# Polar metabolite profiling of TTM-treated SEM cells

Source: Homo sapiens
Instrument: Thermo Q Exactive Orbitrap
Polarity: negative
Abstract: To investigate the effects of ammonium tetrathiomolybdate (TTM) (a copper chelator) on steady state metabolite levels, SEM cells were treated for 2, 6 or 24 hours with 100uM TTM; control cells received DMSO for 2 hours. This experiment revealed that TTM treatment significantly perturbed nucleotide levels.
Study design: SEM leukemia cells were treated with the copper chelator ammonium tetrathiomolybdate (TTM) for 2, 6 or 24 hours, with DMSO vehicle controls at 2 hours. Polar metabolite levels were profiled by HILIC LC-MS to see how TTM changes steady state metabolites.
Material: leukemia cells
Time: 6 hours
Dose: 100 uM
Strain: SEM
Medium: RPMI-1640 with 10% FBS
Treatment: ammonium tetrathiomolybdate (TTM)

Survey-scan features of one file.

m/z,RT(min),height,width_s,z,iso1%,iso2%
219.031,7.38,4.7e8,29,1,7,2
253.001,7.38,5.0e7,21,1,5,4
341.018,7.38,2.4e7,13,1,10,2
130.014,7.40,2.7e7,6,1,7,-
165.040,7.42,9.6e6,17,-,-,-
218.035,7.44,1.2e8,29,-,-,-
330.979,7.44,4.9e6,23,1,10,-
106.023,7.50,2.4e7,9,-,-,-
94.980,7.51,8.5e6,23,-,-,-
135.030,7.53,6.3e6,5,-,-,-
192.051,7.57,1.6e7,18,-,-,-
127.003,7.57,1.4e7,10,1,5,-
89.024,7.57,7.7e6,17,-,-,-
306.063,7.57,7.4e6,15,-,-,-
403.060,7.57,5.6e6,21,-,-,-
190.035,7.59,5.7e7,28,-,-,-
170.993,7.59,1.2e7,20,1,7,-
94.980,7.59,8.2e6,5,-,-,-
215.019,7.59,5.0e6,20,1,10,-
189.021,7.63,2.7e7,14,1,5,-
304.048,7.63,8.9e6,16,1,26,-
188.024,7.63,6.2e6,14,-,-,-
305.068,7.63,5.0e6,14,1,14,-
135.030,7.65,1.3e8,6,-,-,-
130.014,7.65,4.5e7,17,-,-,-
106.023,7.65,1.1e7,8,-,-,-
88.004,7.65,1.1e7,6,-,-,-
131.035,7.65,5.5e6,16,-,-,-
191.039,7.65,3.8e6,28,-,-,-
248.045,7.71,3.2e7,14,-,-,-
88.004,7.71,1.4e7,12,-,-,-
283.012,7.71,5.2e6,13,-,-,-
334.058,7.71,4.9e6,9,-,-,-
249.042,7.73,1.3e8,14,1,8,2
336.074,7.73,6.0e6,12,1,16,-
366.085,7.75,5.1e6,14,-,-,-
222.061,7.78,2.2e7,13,1,8,-
94.980,7.78,9.4e6,21,-,-,-
201.040,7.80,1.2e7,16,1,9,-
229.958,7.80,5.9e6,18,1,9,-
394.079,7.80,4.6e6,9,1,18,-
161.009,7.82,4.6e6,26,-,-,-
276.040,7.84,1.4e7,10,-,-,-
402.991,7.84,8.2e6,20,-,-,-
335.042,7.86,1.9e8,8,1,11,3
277.037,7.86,5.9e7,10,1,9,2
334.046,7.86,4.6e7,9,-,-,-
373.069,7.86,5.7e6,9,1,16,-
291.071,7.86,4.4e6,24,-,-,-
369.013,7.88,6.2e6,9,1,15,-
365.083,7.90,1.4e7,11,-,-,-
349.038,7.90,4.8e6,13,1,12,-
337.058,7.92,8.0e7,9,1,11,3
201.051,7.94,7.9e7,15,1,8,-
336.061,7.94,1.8e7,9,-,-,-
307.047,7.96,1.7e8,17,1,10,2
306.051,7.96,4.2e7,17,-,-,-
327.056,7.96,2.7e7,11,1,11,-
263.057,7.96,4.1e6,20,-,-,-
163.025,7.98,7.5e8,16,1,6,1
103.003,7.98,1.7e8,16,1,3,1
339.073,7.98,2.9e7,10,1,12,-
341.018,7.98,1.3e7,20,1,13,-
338.077,7.98,7.9e6,10,-,-,-
309.063,7.99,1.7e8,21,1,11,2
308.066,7.99,3.8e7,21,-,-,-
329.072,8.01,1.7e7,11,1,13,-
117.019,8.01,1.0e7,6,-,-,-
343.033,8.01,7.3e6,11,1,15,-
459.044,8.01,6.6e6,13,-,-,-
323.007,8.01,5.6e6,10,-,-,-
331.088,8.01,4.9e6,10,-,-,-
165.040,8.03,8.9e8,13,1,5,1
299.061,8.03,1.4e7,16,-,-,-
245.043,8.03,1.0e7,10,-,-,-
135.020,8.03,5.0e6,8,-,-,-
134.988,8.03,4.3e6,6,-,-,-
279.052,8.05,8.6e8,26,1,8,2
278.056,8.05,2.1e8,26,-,-,-
313.023,8.05,5.4e7,15,1,9,5
75.009,8.05,2.7e7,7,-,-,-
295.012,8.05,2.0e7,9,1,9,-
431.049,8.05,1.5e7,9,1,16,-
135.030,8.07,3.8e9,16,1,5,1
271.066,8.07,3.2e7,13,1,10,-
89.024,8.07,1.5e7,13,-,-,-
117.019,8.07,1.3e7,5,1,7,-
165.034,8.07,5.5e6,17,-,-,-
301.077,8.07,5.1e6,8,-,-,-
147.030,8.09,6.9e6,46,-,-,-
257.981,8.09,4.2e6,7,-,-,-
391.000,8.09,4.0e6,18,1,19,-
71.014,8.09,3.8e6,11,-,-,-
283.012,8.11,5.1e6,20,-,-,-
103.004,8.13,7.5e7,6,-,-,-
75.009,8.17,1.6e7,5,-,-,-
207.051,8.19,4.0e6,30,-,-,-
135.025,8.20,1.2e7,18,-,-,-
197.808,8.20,4.5e6,3,-,-,-
321.082,8.24,6.1e6,13,-,-,-
334.046,8.28,1.4e7,17,1,6,46
355.051,8.28,7.2e6,13,1,15,-
357.067,8.28,3.8e6,13,-,-,-
191.019,8.30,7.0e7,13,1,6,2
335.042,8.30,6.2e7,16,1,11,3
129.019,8.30,6.0e7,13,1,6,-
383.046,8.30,1.7e7,9,1,14,4
96.970,8.30,1.6e7,11,-,-,-
363.037,8.30,9.0e6,17,1,15,-
98.967,8.30,6.9e6,18,-,-,-
391.032,8.30,5.1e6,11,1,18,-
319.066,8.36,4.4e6,31,1,15,-
231.050,8.47,1.1e7,14,1,12,-
305.051,8.49,5.6e6,23,-,-,-
197.808,8.53,9.2e6,5,-,-,-
308.067,8.61,4.9e7,21,-,-,-
237.061,8.61,8.4e6,32,1,12,-
329.072,8.61,7.3e6,20,-,-,-
195.051,8.61,4.3e6,30,-,-,-
309.063,8.63,2.0e8,21,1,10,2
337.058,8.63,3.8e7,21,1,11,-
105.019,8.63,1.5e7,6,-,-,-
365.053,8.63,1.5e7,14,1,12,-
193.035,8.63,8.9e6,21,-,-,-
336.062,8.63,8.8e6,20,-,-,-
165.033,8.65,9.0e6,8,-,-,-
130.051,8.65,3.8e6,17,-,-,-
165.040,8.68,1.2e9,15,1,6,1
331.087,8.68,1.5e7,13,1,12,3
343.033,8.68,5.5e6,18,-,-,-
166.998,8.68,4.6e6,18,-,-,-
373.044,8.68,3.9e6,13,-,-,-
339.074,8.70,3.2e8,15,1,12,3
338.077,8.70,7.8e7,15,-,-,-
371.019,8.70,5.1e7,22,1,15,4
309.915,8.70,2.1e7,14,1,8,15
196.025,8.70,1.8e7,16,1,9,-
353.070,8.70,3.7e6,14,-,-,-
75.009,8.74,4.9e6,9,-,-,-
105.019,8.76,1.5e7,21,-,-,-
94.980,8.76,8.6e6,11,-,-,-
331.071,8.82,2.1e7,71,-,-,-
115.003,8.86,4.8e6,14,-,-,-
165.040,8.88,4.3e8,13,-,-,-
293.051,8.97,3.8e7,64,1,12,-
124.007,8.99,1.9e7,7,-,-,-
217.046,9.03,1.7e7,13,1,8,-
145.062,9.05,3.5e7,13,1,6,-
124.007,9.05,2.5e7,8,1,2,5
94.980,9.05,1.2e7,5,-,-,-
217.035,9.05,9.6e6,17,1,9,-
467.084,9.05,7.5e6,20,1,18,5
349.077,9.13,4.8e7,31,1,14,2
235.045,9.13,6.1e6,41,-,-,-
409.098,9.14,2.9e7,38,1,17,-
131.046,9.18,7.6e6,14,1,4,-
94.980,9.20,1.4e7,88,-,-,-
200.056,9.20,5.0e6,16,1,9,-
188.056,9.24,4.2e6,12,1,8,-
245.030,9.26,6.7e6,33,1,10,-
161.045,9.26,6.4e6,12,1,8,-
279.052,9.30,5.1e7,5,1,9,-
278.056,9.30,1.2e7,5,-,-,-
313.023,9.30,5.4e6,9,-,-,-
257.981,9.30,4.6e6,5,-,-,-
249.042,9.30,4.0e6,5,-,-,-
380.091,9.32,1.1e7,33,1,17,3
379.088,9.41,6.8e7,33,-,-,-
255.014,9.41,9.5e6,14,1,13,-
177.040,9.41,7.3e6,14,1,6,-
226.035,9.41,5.0e6,28,-,-,-
211.024,9.41,4.9e6,16,1,9,-
244.046,9.41,4.5e6,27,1,13,-
351.093,9.41,4.2e6,21,1,15,-
165.040,9.45,6.4e7,8,-,-,-
309.063,9.45,5.0e7,3,1,10,-
279.052,9.45,5.0e7,3,1,8,-
307.047,9.45,2.9e7,3,1,10,-
339.074,9.45,1.8e7,5,1,12,-
337.058,9.45,1.8e7,5,1,10,-
308.067,9.45,1.2e7,3,-,-,-
278.056,9.45,1.2e7,3,-,-,-
335.042,9.45,1.2e7,3,-,-,-
257.981,9.45,7.6e6,3,-,-,-
306.052,9.45,7.0e6,5,-,-,-
336.062,9.45,4.5e6,5,-,-,-
277.037,9.45,4.0e6,8,-,-,-
338.077,9.45,4.0e6,6,-,-,-
249.042,9.45,3.7e6,5,-,-,-
304.067,9.49,5.9e6,13,1,15,-
146.046,9.51,2.2e8,12,1,6,1
203.019,9.51,1.5e7,18,1,9,-
323.062,9.51,1.1e7,36,1,12,4
102.056,9.51,9.6e6,10,1,5,-
326.051,9.51,5.9e6,13,1,17,-
104.035,9.51,4.5e6,16,-,-,-
214.048,9.51,4.2e6,13,-,-,-
347.062,9.51,3.8e6,17,1,12,-
128.035,9.53,3.3e7,16,1,6,-
305.051,9.53,1.2e7,20,-,-,-
